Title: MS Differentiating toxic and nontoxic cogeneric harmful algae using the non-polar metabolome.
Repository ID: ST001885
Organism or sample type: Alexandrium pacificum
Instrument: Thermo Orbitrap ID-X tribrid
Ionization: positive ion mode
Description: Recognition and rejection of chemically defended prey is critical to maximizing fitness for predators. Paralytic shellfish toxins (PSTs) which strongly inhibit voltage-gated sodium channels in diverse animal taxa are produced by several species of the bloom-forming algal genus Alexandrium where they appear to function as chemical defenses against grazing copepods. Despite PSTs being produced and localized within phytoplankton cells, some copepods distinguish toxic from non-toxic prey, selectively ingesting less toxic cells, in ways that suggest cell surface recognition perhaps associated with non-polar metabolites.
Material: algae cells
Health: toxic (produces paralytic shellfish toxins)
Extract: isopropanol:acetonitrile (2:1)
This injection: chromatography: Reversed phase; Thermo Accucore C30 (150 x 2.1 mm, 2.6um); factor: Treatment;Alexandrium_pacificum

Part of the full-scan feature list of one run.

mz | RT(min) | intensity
574.468 | 2.86 | 1.1e6
898.640 | 2.86 | 7.6e5
856.594 | 2.86 | 5.8e5
1559.952 | 2.87 | 3.1e6
1004.631 | 2.87 | 2.4e6
333.242 | 2.87 | 1.8e6
870.609 | 2.87 | 1.0e6
463.378 | 2.87 | 9.7e5
173.449 | 2.87 | 9.6e5
635.467 | 2.87 | 7.8e5
1060.693 | 2.87 | 6.8e5
1046.678 | 2.87 | 6.1e5
1752.043 | 2.87 | 6.0e5
866.672 | 2.88 | 2.9e6
623.536 | 2.88 | 1.5e6
769.489 | 2.88 | 9.3e5
841.579 | 2.88 | 9.3e5
340.357 | 2.88 | 8.6e5
718.526 | 2.88 | 7.3e5
816.641 | 2.88 | 6.8e5
852.557 | 2.88 | 6.1e5
607.436 | 2.89 | 3.4e6
742.477 | 2.89 | 1.4e6
902.614 | 2.89 | 9.0e5
688.536 | 2.89 | 8.5e5
807.445 | 2.89 | 6.3e5
824.625 | 2.89 | 5.9e5
744.541 | 2.90 | 3.2e6
720.520 | 2.90 | 3.2e6
988.599 | 2.90 | 2.2e6
530.442 | 2.90 | 1.2e6
848.625 | 2.90 | 1.0e6
1750.036 | 2.90 | 8.6e5
638.499 | 2.90 | 7.4e5
725.475 | 2.90 | 6.6e5
930.540 | 2.90 | 6.5e5
853.623 | 2.90 | 5.5e5
850.560 | 2.91 | 1.9e6
840.640 | 2.91 | 1.6e6
826.619 | 2.91 | 1.3e6
975.667 | 2.91 | 9.7e5
772.615 | 2.91 | 9.4e5
636.484 | 2.91 | 8.6e5
761.497 | 2.91 | 8.1e5
661.483 | 2.91 | 7.8e5
696.520 | 2.92 | 3.6e6
612.483 | 2.92 | 1.9e6
718.504 | 2.92 | 1.7e6
784.573 | 2.92 | 1.7e6
740.546 | 2.92 | 1.2e6
800.604 | 2.92 | 9.3e5
1000.599 | 2.92 | 8.0e5
725.475 | 2.92 | 7.4e5
640.515 | 2.92 | 1.2e6
701.476 | 2.92 | 1.1e6
724.551 | 2.92 | 1.0e6
717.470 | 2.92 | 8.4e5
748.551 | 2.92 | 7.4e5
617.439 | 2.92 | 6.0e5
772.573 | 2.93 | 1.9e6
780.493 | 2.93 | 9.9e5
436.342 | 2.93 | 8.8e5
958.698 | 2.94 | 1.6e6
722.536 | 2.94 | 1.5e6
958.558 | 2.94 | 1.1e6
728.589 | 2.94 | 9.1e5
478.389 | 2.94 | 6.8e5
596.489 | 2.94 | 6.2e5
699.460 | 2.95 | 9.1e5
932.602 | 2.95 | 7.2e5
416.373 | 2.95 | 6.3e5
875.636 | 2.95 | 6.1e5
796.615 | 2.96 | 3.2e6
759.661 | 2.96 | 1.2e6
414.442 | 2.96 | 1.2e6
624.520 | 2.96 | 8.3e5
442.473 | 2.96 | 7.9e5
413.421 | 2.96 | 6.2e5
454.462 | 2.96 | 5.9e5
846.609 | 2.97 | 3.9e6
793.487 | 2.97 | 2.2e6
871.620 | 2.97 | 1.5e6
391.366 | 2.97 | 1.2e6
684.562 | 2.97 | 8.5e5
601.444 | 2.97 | 6.1e5
767.486 | 2.98 | 1.8e6
561.451 | 2.98 | 1.0e6
673.502 | 2.98 | 8.4e5
594.582 | 2.98 | 6.7e5
800.531 | 2.98 | 6.7e5
706.719 | 2.99 | 1.1e6
677.478 | 2.99 | 7.5e5
971.672 | 2.99 | 6.5e5
524.504 | 2.99 | 6.0e5
723.539 | 2.99 | 5.7e5
721.523 | 3.00 | 8.5e5
572.431 | 3.00 | 5.7e5
770.557 | 3.01 | 4.0e6
1607.028 | 3.01 | 1.9e6
696.578 | 3.01 | 1.4e6
668.546 | 3.01 | 1.4e6
1611.983 | 3.01 | 7.6e5
664.515 | 3.01 | 7.4e5
882.609 | 3.01 | 6.7e5
838.528 | 3.01 | 6.6e5
899.584 | 3.01 | 6.4e5
801.553 | 3.02 | 4.4e6
790.562 | 3.02 | 2.8e6
774.567 | 3.02 | 2.1e6
633.509 | 3.02 | 1.7e6
621.472 | 3.02 | 1.4e6
771.589 | 3.02 | 1.1e6
633.452 | 3.02 | 1.1e6
577.446 | 3.02 | 9.1e5
714.531 | 3.02 | 9.1e5
711.499 | 3.02 | 8.0e5
1007.860 | 3.02 | 7.3e5
670.525 | 3.02 | 6.0e5
752.589 | 3.03 | 3.7e6
662.499 | 3.03 | 3.3e6
736.573 | 3.03 | 1.1e6
770.614 | 3.03 | 9.9e5
824.531 | 3.03 | 7.3e5
690.531 | 3.03 | 1.5e6
1007.570 | 3.03 | 8.8e5
825.534 | 3.03 | 6.6e5
744.520 | 3.04 | 2.1e6
621.473 | 3.04 | 1.7e6
828.599 | 3.04 | 1.2e6
620.489 | 3.04 | 7.7e5
173.448 | 3.04 | 7.4e5
772.551 | 3.05 | 1.9e6
589.446 | 3.05 | 1.4e6
1525.095 | 3.05 | 8.1e5
756.493 | 3.05 | 7.9e5
727.494 | 3.05 | 7.4e5
712.572 | 3.05 | 7.4e5
596.510 | 3.05 | 6.2e5
610.525 | 3.05 | 5.6e5
978.615 | 3.06 | 3.5e6
639.483 | 3.06 | 1.2e6
749.475 | 3.06 | 8.5e5
683.521 | 3.06 | 8.2e5
983.570 | 3.07 | 7.3e5
802.583 | 3.08 | 2.5e6
737.472 | 3.08 | 1.2e6
742.583 | 3.08 | 1.2e6
674.536 | 3.08 | 1.1e6
909.679 | 3.08 | 1.0e6
766.620 | 3.08 | 9.1e5
682.525 | 3.09 | 2.7e6
758.557 | 3.09 | 2.4e6
651.460 | 3.09 | 1.5e6
868.570 | 3.09 | 1.3e6
752.604 | 3.09 | 1.3e6
667.455 | 3.09 | 1.3e6
793.486 | 3.09 | 1.1e6
687.481 | 3.09 | 1.0e6
1066.652 | 3.09 | 1.0e6
660.505 | 3.09 | 9.8e5
768.599 | 3.09 | 6.5e5
724.534 | 3.10 | 3.4e6
708.562 | 3.10 | 3.2e6
646.504 | 3.10 | 2.3e6
751.491 | 3.10 | 1.5e6
338.342 | 3.10 | 1.4e6
713.518 | 3.10 | 1.0e6
649.444 | 3.10 | 8.5e5
822.609 | 3.10 | 7.9e5
424.342 | 3.10 | 6.2e5
675.676 | 3.10 | 5.6e5
747.539 | 3.11 | 1.9e6
672.520 | 3.11 | 8.3e5
636.484 | 3.11 | 8.0e5
636.469 | 3.11 | 7.4e5
419.316 | 3.11 | 6.7e5
796.572 | 3.11 | 6.0e5
285.242 | 3.11 | 5.9e5
768.539 | 3.11 | 5.6e5
1611.059 | 3.12 | 2.7e6
1616.014 | 3.12 | 2.4e6
644.489 | 3.12 | 1.1e6
627.462 | 3.12 | 9.5e5
333.242 | 3.12 | 6.4e5
884.625 | 3.12 | 5.9e5
622.423 | 3.13 | 1.5e6
698.499 | 3.13 | 1.0e6
764.546 | 3.13 | 9.9e5
840.543 | 3.13 | 6.8e5
754.562 | 3.13 | 5.9e5
670.468 | 3.14 | 2.4e6
826.546 | 3.14 | 1.5e6
1439.022 | 3.14 | 1.4e6
635.467 | 3.14 | 1.2e6
173.449 | 3.14 | 8.6e5
774.610 | 3.14 | 7.2e5
692.489 | 3.14 | 6.9e5
563.467 | 3.14 | 5.6e5
784.510 | 3.15 | 1.7e6
620.489 | 3.15 | 1.4e6
740.546 | 3.15 | 1.1e6
808.573 | 3.15 | 7.5e5
696.520 | 3.15 | 1.0e6
1579.021 | 3.15 | 8.3e5
582.546 | 3.15 | 7.3e5
670.504 | 3.15 | 7.0e5
958.571 | 3.15 | 6.2e5
818.614 | 3.15 | 5.8e5
832.524 | 3.15 | 5.7e5
686.557 | 3.16 | 4.2e6
832.594 | 3.16 | 2.5e6
587.410 | 3.16 | 2.0e6
616.515 | 3.16 | 1.7e6
730.583 | 3.16 | 1.6e6
787.464 | 3.16 | 1.3e6
1231.815 | 3.16 | 1.1e6
876.656 | 3.16 | 9.9e5
760.513 | 3.16 | 9.1e5
860.625 | 3.16 | 8.2e5
798.588 | 3.16 | 8.1e5
1028.631 | 3.16 | 7.3e5
566.499 | 3.16 | 6.7e5
1004.631 | 3.16 | 6.2e5
842.614 | 3.16 | 5.6e5
722.557 | 3.17 | 4.1e6
605.420 | 3.17 | 3.4e6
331.227 | 3.17 | 1.6e6
598.447 | 3.17 | 1.6e6
843.502 | 3.17 | 7.8e5
785.508 | 3.17 | 6.7e5
383.400 | 3.17 | 6.4e5
1386.921 | 3.18 | 1.2e6
714.531 | 3.18 | 1.1e6
649.458 | 3.18 | 9.5e5
810.540 | 3.18 | 7.1e5
930.645 | 3.18 | 6.5e5
906.538 | 3.18 | 6.3e5
664.536 | 3.19 | 2.6e6
812.604 | 3.19 | 1.7e6
638.499 | 3.19 | 1.4e6
870.588 | 3.19 | 1.3e6
797.556 | 3.19 | 1.1e6
841.579 | 3.19 | 1.1e6
589.446 | 3.19 | 5.7e5
818.578 | 3.20 | 1.6e6
814.583 | 3.20 | 1.4e6
611.467 | 3.20 | 9.6e5
652.515 | 3.20 | 9.3e5
624.483 | 3.21 | 1.2e6
642.473 | 3.21 | 9.9e5
954.615 | 3.21 | 8.1e5
694.562 | 3.21 | 7.1e5
622.504 | 3.22 | 8.7e5
738.515 | 3.22 | 8.2e5
728.567 | 3.23 | 2.3e6
1021.592 | 3.23 | 1.5e6
576.484 | 3.23 | 5.9e5
856.558 | 3.24 | 1.1e6
733.573 | 3.24 | 5.6e5
1744.200 | 3.25 | 2.9e6
838.619 | 3.25 | 9.1e5
784.557 | 3.26 | 9.1e5
1872.210 | 3.26 | 5.8e5
712.515 | 3.26 | 5.6e5
788.604 | 3.26 | 2.9e6
904.599 | 3.26 | 1.2e6
858.540 | 3.27 | 1.2e6
1644.169 | 3.27 | 1.1e6
548.431 | 3.27 | 5.6e5
674.520 | 3.28 | 2.5e6
868.672 | 3.28 | 8.6e5
1544.137 | 3.29 | 2.1e6
810.529 | 3.29 | 1.3e6
297.279 | 3.29 | 1.1e6
1526.041 | 3.29 | 9.5e5
1596.104 | 3.29 | 7.6e5
1525.037 | 3.29 | 5.7e5
1425.006 | 3.30 | 4.2e6
653.441 | 3.30 | 1.4e6
884.672 | 3.30 | 1.1e6
1400.983 | 3.30 | 1.1e6
746.557 | 3.30 | 9.3e5
710.497 | 3.30 | 5.5e5
349.237 | 3.30 | 5.5e5
612.462 | 3.31 | 4.5e6
698.499 | 3.31 | 3.0e6
589.425 | 3.31 | 2.3e6
886.619 | 3.31 | 2.3e6
845.518 | 3.31 | 2.3e6
620.510 | 3.31 | 1.8e6
173.448 | 3.31 | 1.2e6
716.546 | 3.31 | 1.2e6
740.546 | 3.32 | 4.3e6
607.436 | 3.32 | 4.0e6
716.567 | 3.32 | 3.6e6
465.514 | 3.32 | 2.1e6
333.242 | 3.32 | 1.8e6
574.447 | 3.32 | 1.6e6
754.562 | 3.32 | 1.3e6
600.462 | 3.32 | 1.2e6
808.524 | 3.32 | 1.1e6
726.531 | 3.32 | 7.0e5
331.227 | 3.32 | 6.7e5
648.520 | 3.32 | 6.0e5
594.473 | 3.32 | 5.6e5
830.614 | 3.33 | 1.7e6
1235.846 | 3.33 | 1.3e6
804.598 | 3.33 | 8.8e5
645.392 | 3.33 | 7.2e5
173.449 | 3.33 | 7.0e5
636.462 | 3.34 | 1.8e6
570.452 | 3.34 | 1.1e6
636.520 | 3.34 | 7.6e5
640.515 | 3.35 | 3.5e6
736.513 | 3.35 | 3.1e6
447.347 | 3.35 | 1.8e6
762.531 | 3.35 | 1.7e6
740.531 | 3.35 | 1.5e6
534.452 | 3.35 | 9.1e5
436.342 | 3.35 | 7.0e5
548.467 | 3.35 | 6.4e5
823.568 | 3.35 | 6.1e5
700.551 | 3.35 | 5.6e5
719.486 | 3.35 | 5.5e5
816.562 | 3.36 | 3.8e6
668.546 | 3.36 | 1.5e6
492.405 | 3.36 | 1.5e6
684.541 | 3.36 | 1.5e6
824.646 | 3.36 | 1.5e6
645.470 | 3.36 | 1.4e6
821.518 | 3.36 | 6.8e5
478.389 | 3.36 | 6.3e5
712.573 | 3.37 | 1.7e6
689.496 | 3.37 | 6.9e5
928.599 | 3.37 | 5.6e5
590.445 | 3.37 | 2.1e6
754.619 | 3.37 | 1.5e6
768.635 | 3.37 | 9.7e5
806.541 | 3.39 | 4.0e6
865.578 | 3.40 | 2.7e6
880.928 | 3.40 | 1.5e6
589.483 | 3.40 | 7.9e5
512.551 | 3.40 | 7.5e5
419.397 | 3.41 | 3.1e6
815.805 | 3.41 | 2.3e6
843.755 | 3.41 | 1.3e6
1212.213 | 3.41 | 1.0e6
419.352 | 3.41 | 6.1e5
442.473 | 3.42 | 3.7e6
441.453 | 3.42 | 2.3e6
470.504 | 3.42 | 2.0e6
859.539 | 3.42 | 1.5e6
787.693 | 3.42 | 1.1e6
799.591 | 3.42 | 9.3e5
698.536 | 3.42 | 6.9e5
775.591 | 3.43 | 1.6e6
746.536 | 3.43 | 9.4e5
652.551 | 3.43 | 9.3e5
624.520 | 3.43 | 8.8e5
629.475 | 3.43 | 8.1e5
726.567 | 3.43 | 7.9e5
616.461 | 3.44 | 2.3e6
762.565 | 3.44 | 9.8e5
1256.736 | 3.44 | 5.5e5
628.551 | 3.45 | 1.7e6
576.483 | 3.45 | 9.7e5
954.703 | 3.45 | 9.2e5
889.511 | 3.45 | 5.7e5
780.620 | 3.46 | 2.3e6
814.619 | 3.46 | 1.6e6
871.533 | 3.46 | 6.0e5
866.578 | 3.47 | 4.3e6
631.433 | 3.47 | 2.5e6
650.535 | 3.47 | 1.3e6
603.460 | 3.47 | 1.3e6
547.472 | 3.47 | 1.1e6
600.520 | 3.47 | 8.4e5
1005.860 | 3.47 | 7.3e5
642.473 | 3.47 | 6.6e5
853.579 | 3.48 | 3.3e6
824.604 | 3.48 | 3.0e6
605.477 | 3.48 | 1.9e6
668.583 | 3.48 | 1.1e6
760.573 | 3.48 | 1.1e6
842.578 | 3.48 | 7.0e5
682.598 | 3.48 | 6.9e5
1392.968 | 3.48 | 6.3e5
899.672 | 3.49 | 4.3e6
609.452 | 3.49 | 2.1e6
744.520 | 3.49 | 2.0e6
698.557 | 3.49 | 7.9e5
333.242 | 3.49 | 6.7e5
666.509 | 3.49 | 5.8e5
600.463 | 3.49 | 5.8e5
938.708 | 3.49 | 5.6e5
581.478 | 3.49 | 3.1e6
633.452 | 3.49 | 2.8e6
655.433 | 3.49 | 2.5e6
718.562 | 3.49 | 2.4e6
789.479 | 3.49 | 2.4e6
